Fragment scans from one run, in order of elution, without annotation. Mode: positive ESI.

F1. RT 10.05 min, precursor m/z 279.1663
149.025;100
167.038;12
95.086;9
246.008;8
240.998;7
218.103;7
122.034;7
224.000;7
254.064;6
171.966;6
256.064;5

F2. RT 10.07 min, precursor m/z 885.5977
495.300;100
413.264;39
496.304;28
497.301;14
414.269;10
226.951;9
495.567;8
158.963;6
362.929;6
517.260;6
495.390;6
499.340;5
159.118;5
492.336;5
494.563;5
301.142;5
500.348;4
493.391;4

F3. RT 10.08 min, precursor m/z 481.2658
413.266;100
414.267;32
481.260;32
415.267;7
301.143;5

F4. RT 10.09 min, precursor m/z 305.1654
303.107;100
260.277;63
277.985;46
303.192;45
238.909;44
113.060;42
150.954;39

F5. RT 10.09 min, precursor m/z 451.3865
413.266;100
414.269;30
191.148;4

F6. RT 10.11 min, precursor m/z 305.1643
191.142;100
187.000;81
265.935;77
303.150;77
152.058;75
169.102;75
303.098;74
232.147;66

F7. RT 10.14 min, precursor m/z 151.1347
135.104;100
151.132;38
134.095;18
136.106;16
120.079;9
121.087;7
108.076;5
141.100;5
133.081;5
149.019;4
122.074;4
108.864;4
148.109;4

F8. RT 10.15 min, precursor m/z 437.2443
393.294;100
149.023;72
434.286;45
435.301;39
313.310;33
265.961;32
435.343;32
434.205;30
157.121;30
307.308;30
421.359;30
151.030;29
213.095;29
300.964;29
359.088;28
397.320;27
380.338;27
381.348;27
371.149;26
324.321;25
150.029;20

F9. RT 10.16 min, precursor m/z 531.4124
193.119;100
529.820;83
497.835;69
237.226;66
191.068;65
129.991;59
182.002;59
513.244;55
529.423;54
236.975;52
298.983;52
372.327;52
179.959;51
379.217;51
487.292;51
281.090;50
510.453;50
163.073;49
362.930;49
199.104;47
175.112;46
363.267;46

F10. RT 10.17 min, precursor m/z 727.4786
413.256;100
414.271;68
724.462;63
137.085;51
200.107;51
725.459;49
404.321;48
220.940;46
486.910;46
477.484;45
547.256;45
591.829;44
191.005;43
413.289;43
225.077;42
329.178;42
453.998;42
461.265;42
524.933;41
207.125;40
311.186;40
319.050;40

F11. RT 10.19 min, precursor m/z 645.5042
333.277;100
334.281;43
643.420;24
251.160;20
275.154;18
257.111;17
223.072;15
314.858;15
378.299;14
551.365;14
339.171;14
557.255;14
331.214;14
395.237;14
163.073;13
175.115;13
213.068;13
642.937;13
332.131;13
259.126;13
291.114;13
319.219;13

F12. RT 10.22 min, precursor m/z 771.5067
226.952;100
427.280;41
634.879;38
458.329;33
702.877;32
498.906;31
430.914;27
413.694;25
118.922;25
768.133;25
151.037;24
298.952;24
769.463;24
203.111;24
301.175;24
243.101;23
656.914;23
414.273;22
431.915;22
346.214;22
277.134;21
315.905;21

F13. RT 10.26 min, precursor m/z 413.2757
411.331;100
301.140;65
352.285;65
399.317;65
374.340;58
260.258;46
395.366;44
333.281;42
290.941;40
175.149;39
328.856;39
301.210;37
379.283;37
223.241;37
111.076;36
245.062;36
243.943;35
383.333;35
144.102;34
159.126;34
335.129;33
365.379;33

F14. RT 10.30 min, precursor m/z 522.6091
519.320;100
520.572;96
320.863;72
409.228;67
165.095;65
441.303;64
130.161;61
239.156;61
519.830;60
182.118;59
520.340;58
282.313;57
330.845;57
399.343;57
303.265;55
122.109;53
386.855;53
411.863;53
445.323;52
279.272;51
442.325;51
482.197;51

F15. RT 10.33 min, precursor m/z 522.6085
223.079;100
519.346;100
453.295;98
177.122;93
252.882;93
158.964;92
298.185;90
289.205;88
318.872;80
453.935;77
479.186;77
125.058;73
301.068;72
377.263;72
520.329;72
105.069;70
386.280;70
412.267;70
163.114;68
227.033;68
520.601;68
129.055;67

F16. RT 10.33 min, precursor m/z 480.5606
441.291;100
419.376;71
228.271;70
217.880;67
432.304;67
171.138;66
438.374;66
159.115;63
211.168;62
230.099;62
116.990;60
107.081;58
417.256;58
443.334;58
113.060;56
411.725;56
231.021;53
431.923;53
478.278;53
391.214;52
415.157;52
465.331;52

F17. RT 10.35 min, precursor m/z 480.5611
465.340;100
441.309;62
149.021;49
169.092;47
477.301;45
151.071;43
412.327;43
478.369;43
417.301;40
447.900;39
140.145;38
418.269;38
421.711;38
461.334;38
478.328;38
122.059;37
313.261;37
256.302;37
392.354;36
478.472;36
186.059;34
155.067;32

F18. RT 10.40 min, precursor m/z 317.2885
315.226;100
315.106;48
315.187;22
315.149;12
248.072;8
110.105;7
184.888;7
269.060;7
133.099;7
291.681;6
259.119;6

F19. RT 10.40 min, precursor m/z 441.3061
438.242;100
439.281;88
401.277;82
163.147;77
399.262;64
438.705;62
189.123;57
341.123;57
234.113;55
337.143;55
344.239;55
372.158;55
439.236;55
275.103;54
234.232;53
274.212;53
306.952;53
320.882;53
231.078;51
315.163;51
427.356;51
439.353;51

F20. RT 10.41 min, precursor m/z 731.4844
417.260;100
361.196;69
729.478;42
727.464;40
728.452;36
362.196;24
430.910;21
418.269;20
319.280;17
226.960;17
724.807;17
263.122;17
331.223;17
593.810;17
189.085;16
182.053;16
271.084;16
345.200;16
155.104;15
256.907;15
122.031;15
164.119;15

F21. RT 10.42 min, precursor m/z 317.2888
315.226;100
315.105;26
315.149;25
315.183;13
244.108;10
159.050;9
143.975;7
229.038;7
251.166;7
315.271;7
133.095;7
135.118;7
161.132;7
205.118;7
252.878;7
183.180;6
203.903;6
315.073;6
184.887;5
249.921;5

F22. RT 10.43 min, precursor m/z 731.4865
361.196;100
417.263;82
727.451;61
418.265;41
729.474;38
728.462;31
362.201;30
320.854;20
441.294;17
517.396;17
645.431;16
301.140;15
275.158;15
529.346;14
432.287;14
182.061;13
243.958;13
135.042;12
445.269;12
159.115;12
435.346;11
507.812;11

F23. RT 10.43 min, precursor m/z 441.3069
439.341;100
167.069;82
439.282;56
272.232;54
439.228;54
331.123;49
135.113;47
438.236;47
267.147;45
275.106;45
217.155;40
437.237;39
402.346;37
160.113;36
215.089;35
417.312;35
197.204;34
251.185;34
260.884;34
213.060;34
372.158;34
145.102;32

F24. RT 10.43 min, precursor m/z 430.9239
226.952;100
429.317;26
428.287;19
362.933;16
429.286;15
415.250;13
158.967;12
166.098;11
183.112;9
189.090;8
265.105;8
173.137;7
429.179;7
301.140;7
327.202;7
252.888;7
428.377;7
133.088;7
144.106;6
368.234;6
155.003;6
374.277;6

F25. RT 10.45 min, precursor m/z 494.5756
362.926;100
226.952;76
491.295;53
463.278;43
207.093;42
455.127;37
492.303;34
125.100;31
288.917;30
358.157;28
451.362;28
289.903;28
403.261;28
202.038;27
453.792;27
203.103;26
277.097;26
441.810;26
270.313;24
355.916;24
465.794;24
195.095;23

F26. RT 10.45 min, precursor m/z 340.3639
285.300;100
186.179;92
303.279;89
279.288;87
338.240;87
211.063;85
311.204;85
233.100;81
326.177;77
273.179;74
311.140;74

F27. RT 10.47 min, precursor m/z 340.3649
296.219;100
123.112;94
189.006;94
107.044;88
321.197;88
301.139;81
338.105;77
296.267;73

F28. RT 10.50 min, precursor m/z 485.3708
441.299;100
442.301;74
231.138;46
482.272;31
483.342;30
277.214;25
465.335;15
277.247;13
168.139;12
129.986;12
227.202;11
441.191;11
105.079;11
470.919;11
119.093;10
232.143;10
281.050;10
150.131;10
243.943;10
317.140;10
318.169;10
348.923;10

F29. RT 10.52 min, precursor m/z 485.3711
442.299;100
441.296;74
483.341;30
443.308;25
227.066;22
231.133;18
482.559;18
482.270;13
441.352;13
483.278;13
308.772;12
482.516;11
482.987;10
220.133;10
456.312;10
483.572;10
399.255;9
373.223;9
151.150;8
278.216;8
421.343;8
320.912;8

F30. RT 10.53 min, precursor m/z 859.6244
441.299;100
442.300;30
443.307;6
419.328;5
320.859;5
226.951;4

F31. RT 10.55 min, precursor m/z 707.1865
281.045;100
372.105;94
446.114;88
373.100;87
158.963;83
590.817;76
371.099;70
356.068;65
704.491;58
149.043;56
268.007;55
360.033;54
448.120;54
643.592;54
159.966;53
295.151;52
636.840;52
505.353;51
566.913;51
205.986;49
226.951;49
107.966;48

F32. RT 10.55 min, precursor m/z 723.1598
721.523;100
305.176;84
366.236;81
441.297;62
397.235;54
720.509;53
356.077;46
415.205;44
515.905;44
177.095;43
341.248;43
381.935;43
451.876;43
364.224;43
400.990;41
150.111;40
202.004;39
467.384;39
657.369;39
306.177;38
309.200;38
226.957;37

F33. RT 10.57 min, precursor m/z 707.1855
704.484;100
705.494;97
463.302;88
357.062;83
226.952;76
704.813;73
372.107;67
371.099;66
356.064;56
533.387;55
268.000;51
469.943;51
407.279;49
333.215;46
369.782;45
439.207;45
146.115;44
148.065;44
262.142;44
281.063;44
549.334;43
559.366;43

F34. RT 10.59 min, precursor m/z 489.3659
449.343;100
487.326;94
486.367;83
485.357;73
226.950;61
487.364;53
250.152;52
416.317;47
362.928;41
450.338;39
207.104;32
158.967;32
453.807;32
111.120;31
485.804;31
415.274;30
273.189;29
435.369;29
389.298;29
441.298;29
338.200;28
436.355;28

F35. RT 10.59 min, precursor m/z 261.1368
259.118;100
192.030;42
173.106;34
259.291;31
259.078;26
223.090;26
164.063;25

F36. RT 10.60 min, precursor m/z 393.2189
390.259;100
150.026;93
375.367;85
391.252;81
198.086;76
329.253;76
390.342;73
183.120;68
239.063;66
257.067;63
391.369;59
391.198;51

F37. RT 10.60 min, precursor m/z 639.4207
173.080;100
311.303;95
637.493;93
226.949;92
157.068;80
366.236;79
139.119;69
570.317;69
232.144;64
402.310;64
122.098;62
636.961;61
108.051;60
243.126;58
545.428;56
261.167;55
491.311;55
139.068;53
636.374;53
178.156;52
290.140;52
361.192;52

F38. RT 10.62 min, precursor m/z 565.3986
226.951;100
362.927;83
563.372;45
430.916;44
158.964;34
226.103;30
562.398;29
563.847;28
309.147;28
562.320;26
279.105;25
495.347;25
443.355;25
267.131;24
153.093;24
230.936;23
561.264;23
472.190;22
254.302;22
142.164;21
266.975;20
122.098;20

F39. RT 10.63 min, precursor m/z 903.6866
441.298;100
485.359;54
226.951;28
486.360;27
442.304;22
362.923;14
483.353;9
770.844;9
158.966;8
443.307;8
481.326;8
702.858;7
445.349;7
634.871;7
269.864;6
522.387;6
842.633;6
230.145;6
129.993;6
568.885;6
121.100;6
215.061;5

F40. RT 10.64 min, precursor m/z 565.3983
309.144;100
362.926;79
226.953;38
158.964;28
294.941;20
310.148;20
563.417;19
431.919;18
430.913;15
287.170;14
547.345;13
549.311;11
479.338;11
251.062;10
562.398;10
428.344;10
562.615;10
507.346;9
203.105;9
521.388;9
469.434;9
521.432;9

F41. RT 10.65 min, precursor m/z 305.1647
303.148;100
266.861;57
132.987;49
167.010;48
260.887;44
267.199;44
303.101;37

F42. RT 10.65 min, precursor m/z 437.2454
371.162;100
435.222;82
435.288;82
434.291;81
184.890;80
315.155;60
273.057;57
214.273;55
158.965;54
405.402;54
203.100;52
374.261;52
228.276;49
186.983;48
187.981;48
434.155;48
399.935;46
421.310;46
317.218;43
336.362;42
320.860;35

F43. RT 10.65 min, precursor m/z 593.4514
173.077;100
138.025;84
184.891;59
366.231;54
590.438;46
591.453;46
381.227;44
105.066;39
449.331;39
450.320;36
136.115;36
468.180;36
199.053;35
547.149;35
201.150;34
207.095;33
577.399;33
591.379;33
174.081;32
325.229;32
535.223;32
263.129;31

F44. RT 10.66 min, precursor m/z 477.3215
337.155;100
475.371;29
474.095;27
389.213;26
344.915;24
216.926;23
435.281;21
289.276;19
421.234;19
122.102;19
445.376;19
454.265;19
409.330;18
134.998;18
125.069;17
243.940;17
323.142;17
413.338;17
475.097;17
321.178;17
459.276;17
475.287;17

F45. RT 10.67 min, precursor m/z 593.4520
173.077;100
379.242;98
525.288;72
526.287;66
211.055;52
111.118;52
212.063;52
449.324;50
591.367;41
181.045;41
134.038;38
139.035;37
379.190;37
457.341;37
394.027;36
573.822;36
472.898;35
121.095;34
435.350;34
91.062;34
421.310;34
173.108;33

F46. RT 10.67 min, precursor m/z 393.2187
223.774;100
226.956;92
363.893;88
390.258;88
273.037;86
287.148;77
163.114;74
167.041;73
163.157;71
158.961;68
195.128;68
197.201;68
327.223;68
369.101;68
354.123;67
391.202;62
121.069;61
107.964;59
390.295;59
391.301;58
149.025;56
160.111;56

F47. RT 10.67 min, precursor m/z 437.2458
434.289;100
179.107;61
435.287;56
267.001;55
252.872;40
371.166;38
435.411;38
182.897;37
367.417;36
403.820;36
158.965;36
226.949;36
289.185;36
435.208;35
150.094;34
174.094;34
144.109;33
184.890;32
237.803;31
435.341;31
172.118;30
375.263;30

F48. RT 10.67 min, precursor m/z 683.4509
362.929;100
226.954;89
230.144;85
361.241;84
265.961;75
199.067;74
352.298;74
405.313;74
425.359;74
613.330;74
669.453;73
446.364;71
540.697;70
488.835;69
515.894;69
639.398;69
257.121;67
158.962;66
304.135;66
315.236;66
368.188;64
449.320;64

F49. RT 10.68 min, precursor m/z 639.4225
218.152;100
637.392;66
283.264;65
347.081;58
637.477;58
192.178;57
261.128;52
311.941;51
164.114;48
226.949;47
457.269;47
289.080;46
506.651;46
139.044;44
362.240;43
162.068;42
165.130;42
303.313;42
572.688;42
227.955;41
294.943;41
298.972;41

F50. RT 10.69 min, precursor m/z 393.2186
149.026;100
280.233;80
195.120;79
363.950;79
151.030;68
317.321;68
188.984;67
353.168;64
159.118;62
265.271;61
374.134;61
262.033;59
325.168;59
390.354;59
391.324;58
207.098;56
279.175;56
391.202;56
390.263;45
391.253;41

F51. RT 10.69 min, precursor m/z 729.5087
727.456;100
531.360;20
571.393;20
226.953;19
572.401;18
240.135;12
490.361;12
725.489;12
571.470;11
365.326;11
435.342;10
416.228;10
299.193;10
386.256;10
727.559;10
430.192;10
158.962;10
306.894;10
659.298;10
291.083;9
400.011;9
174.092;9

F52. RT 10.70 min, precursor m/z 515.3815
477.307;100
478.319;17
441.294;14
226.948;13
377.120;13
449.367;12
107.971;11
361.108;11
196.083;11
375.352;11
483.058;11
167.922;11
498.408;10
115.118;10
320.142;10
347.137;10
192.173;10
459.352;10
159.095;10
337.860;10
381.908;10
483.336;10

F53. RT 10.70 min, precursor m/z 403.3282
265.962;100
265.180;66
129.991;64
377.224;63
158.970;55
328.218;54
184.889;52
254.184;47
401.288;47
149.021;46
163.116;45
275.166;44
337.144;44
401.222;44
293.182;43
303.145;38

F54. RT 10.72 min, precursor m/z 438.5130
436.371;100
200.206;74
122.100;72
180.114;63
214.251;63
369.224;61
398.301;60
331.684;57
393.226;55
372.170;54
393.352;53
179.112;52
177.164;51
57.961;49
436.357;48
357.134;47
315.151;46
419.225;46
394.284;45
163.147;43
371.165;43
198.972;42

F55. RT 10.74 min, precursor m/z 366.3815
284.294;100
285.299;23
350.278;4
116.107;4

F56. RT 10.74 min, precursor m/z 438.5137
315.152;100
179.116;98
370.046;98
144.073;92
195.117;92
347.166;90
406.203;78
395.347;76
420.359;76
302.939;75
304.895;73
372.170;73
228.279;71
330.189;71
120.003;69
316.159;69
436.356;68
379.174;66
270.312;63
359.254;63
436.293;61
371.163;47

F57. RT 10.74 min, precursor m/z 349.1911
347.127;100
347.288;92
293.318;61
318.165;61
346.347;61
139.107;60
129.988;53
281.267;53
139.143;52
313.264;51
170.976;49
218.165;48
347.220;47

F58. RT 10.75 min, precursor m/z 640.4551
638.517;100
227.955;22
569.306;19
283.257;18
151.078;17
242.927;15
274.186;15
338.215;15
606.897;15
508.934;14
178.156;14
474.328;14
507.171;14
291.100;14
331.246;14
95.084;13
303.039;13
583.608;13
637.880;13
553.301;13
637.423;13
155.030;13

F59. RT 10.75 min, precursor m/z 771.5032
226.950;100
362.928;73
498.901;61
566.885;57
768.147;49
430.915;47
634.869;46
769.132;36
568.892;29
767.133;29
447.197;28
767.487;27
573.193;26
352.291;24
243.126;22
158.967;21
748.821;21
373.149;20
477.301;19
721.469;19
256.968;19
312.148;19

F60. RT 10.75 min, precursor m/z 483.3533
441.297;100
481.261;57
442.302;44
481.555;29
480.552;26
122.098;13
443.331;11
261.125;10
226.105;10
481.786;9
229.122;9
244.120;9
331.663;9
481.412;9
165.128;8
469.809;8
409.282;8
465.798;8
311.291;7
446.280;7
271.160;7
465.441;7

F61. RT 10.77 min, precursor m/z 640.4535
638.513;100
283.268;53
638.435;44
226.950;33
233.067;29
637.422;26
552.417;25
224.143;24
370.050;24
441.292;24
637.981;23
383.235;23
636.895;23
311.291;22
311.369;22
175.036;22
506.853;22
364.262;21
606.908;21
239.925;21
158.970;21
225.166;21

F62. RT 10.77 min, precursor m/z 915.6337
494.566;100
495.569;36
456.314;13
501.355;13
430.917;10
158.966;9
441.297;9
496.570;9
610.349;9
362.925;8
913.598;7
357.205;7
483.364;6
543.297;6
913.652;6
316.110;6
497.297;6
509.833;6
603.422;6
247.997;6
329.203;6
386.323;6

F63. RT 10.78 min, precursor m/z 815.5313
430.918;100
226.952;67
200.953;63
399.213;61
811.103;58
340.194;50
371.165;50
500.329;49
357.149;48
135.006;47
252.882;47
272.118;47
351.174;47
702.876;47
259.129;46
174.941;45
811.789;45
361.278;44
469.939;43
559.370;43
813.498;43
219.101;42

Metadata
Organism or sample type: Cyanobacteria
Acquired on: maXis
Preparation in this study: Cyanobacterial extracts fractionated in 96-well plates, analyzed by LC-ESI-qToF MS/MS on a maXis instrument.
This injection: method: LC-ESI-qToF MS/MS, maXis
Project: Cyanobacteria
Accession: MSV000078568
